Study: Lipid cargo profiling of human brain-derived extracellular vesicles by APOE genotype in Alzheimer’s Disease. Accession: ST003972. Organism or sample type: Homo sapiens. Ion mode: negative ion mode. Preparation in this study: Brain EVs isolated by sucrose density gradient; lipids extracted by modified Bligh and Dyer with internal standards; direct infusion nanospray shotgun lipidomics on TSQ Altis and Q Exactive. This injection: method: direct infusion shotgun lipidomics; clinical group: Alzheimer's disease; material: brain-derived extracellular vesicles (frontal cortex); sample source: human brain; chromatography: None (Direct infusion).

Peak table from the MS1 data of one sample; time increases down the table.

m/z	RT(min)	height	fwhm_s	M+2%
678.401	0.81	4.2e4	8	-
669.299	0.83	4.6e4	6	-
620.359	0.84	4.6e4	9	-
858.552	0.85	4.6e4	8	-
602.456	0.85	4.2e4	4	-
585.437	0.87	4.9e4	4	-
886.512	0.88	4.2e4	4	-
638.369	0.89	4.4e4	7	-
638.954	0.91	4.7e4	7	-
699.480	0.92	4.9e4	4	-
874.937	0.92	4.7e4	6	-
683.950	0.92	4.5e4	3	-
558.316	0.93	4.7e4	4	-
973.841	0.93	4.5e4	5	-
956.926	0.93	4.3e4	6	-
627.454	0.94	4.7e4	6	-
580.273	0.94	4.6e4	3	-
573.348	0.94	4.3e4	5	-
949.568	0.97	4.7e4	12	-
601.461	0.97	4.6e4	5	-
674.369	0.98	4.6e4	5	-
618.451	0.99	4.6e4	3	-
943.806	0.99	4.5e4	16	-
787.571	0.99	4.3e4	9	-
660.556	1.01	4.9e4	7	-
876.626	1.01	4.8e4	6	-
744.956	1.02	4.6e4	10	-
774.946	1.03	4.6e4	5	-
676.445	1.05	4.7e4	3	-
571.353	1.06	4.6e4	8	-
636.390	1.06	4.3e4	12	-
741.945	1.07	4.8e4	7	-
827.565	1.07	4.7e4	9	-
918.542	1.08	4.3e4	5	-
806.550	1.09	4.8e4	2	-
801.514	1.09	4.6e4	6	-
723.499	1.10	4.9e4	6	-
736.507	1.10	4.7e4	12	-
799.534	1.10	4.6e4	4	-
559.288	1.10	4.5e4	3	-
867.524	1.11	4.4e4	7	-
917.931	1.12	4.3e4	5	-
578.348	1.13	4.8e4	4	-
593.452	1.13	4.6e4	4	-
740.945	1.13	3.9e4	4	-
941.927	1.14	4.5e4	3	-
833.932	1.14	4.3e4	6	-
575.949	1.14	4.2e4	4	-
886.513	1.15	4.5e4	5	-
601.462	1.15	4.3e4	12	-
720.942	1.16	3.7e4	4	-
853.849	1.18	4.2e4	4	-
729.228	1.19	4.6e4	7	-
947.517	1.19	4.4e4	8	-
744.956	1.19	3.8e4	4	-
809.517	1.21	4.7e4	4	-
700.486	1.21	4.5e4	8	-
914.586	1.21	4.3e4	6	-
781.539	1.21	3.9e4	4	-
563.337	1.21	3.8e4	5	-
756.520	1.21	3.7e4	5	-
893.539	1.22	4.9e4	3	-
627.561	1.22	4.3e4	9	-
652.481	1.22	4.3e4	4	-
820.935	1.22	4.1e4	9	-
741.474	1.22	4.0e4	5	-
560.331	1.23	4.7e4	4	-
580.273	1.23	4.3e4	20	-
950.535	1.24	4.4e4	5	-
654.364	1.24	4.1e4	4	-
608.322	1.25	4.2e4	3	-
845.539	1.25	3.8e4	5	-
692.416	1.25	3.6e4	3	-
849.664	1.26	4.4e4	9	-
669.298	1.26	3.8e4	3	-
836.398	1.30	4.5e4	16	-
558.595	1.30	4.4e4	4	-
859.536	1.32	4.9e4	8	-
692.380	1.32	4.7e4	5	-
638.333	1.32	4.3e4	4	-
685.611	1.32	4.3e4	4	-
631.509	1.32	4.3e4	6	-
808.513	1.32	3.7e4	2	-
741.473	1.32	3.4e4	6	-
812.583	1.33	4.3e4	4	-
821.537	1.33	4.1e4	4	-
965.563	1.33	4.7e4	6	-
776.964	1.33	4.2e4	5	-
877.676	1.33	4.1e4	8	-
905.661	1.34	4.9e4	4	-
662.370	1.34	4.9e4	4	-
718.396	1.34	4.7e4	14	-
799.534	1.34	4.7e4	5	-
988.847	1.34	4.5e4	5	-
954.930	1.34	4.4e4	6	-
624.354	1.34	4.3e4	3	-
654.950	1.34	3.9e4	7	-
643.450	1.36	4.1e4	6	-
804.958	1.36	3.9e4	7	-
599.530	1.37	4.5e4	5	-
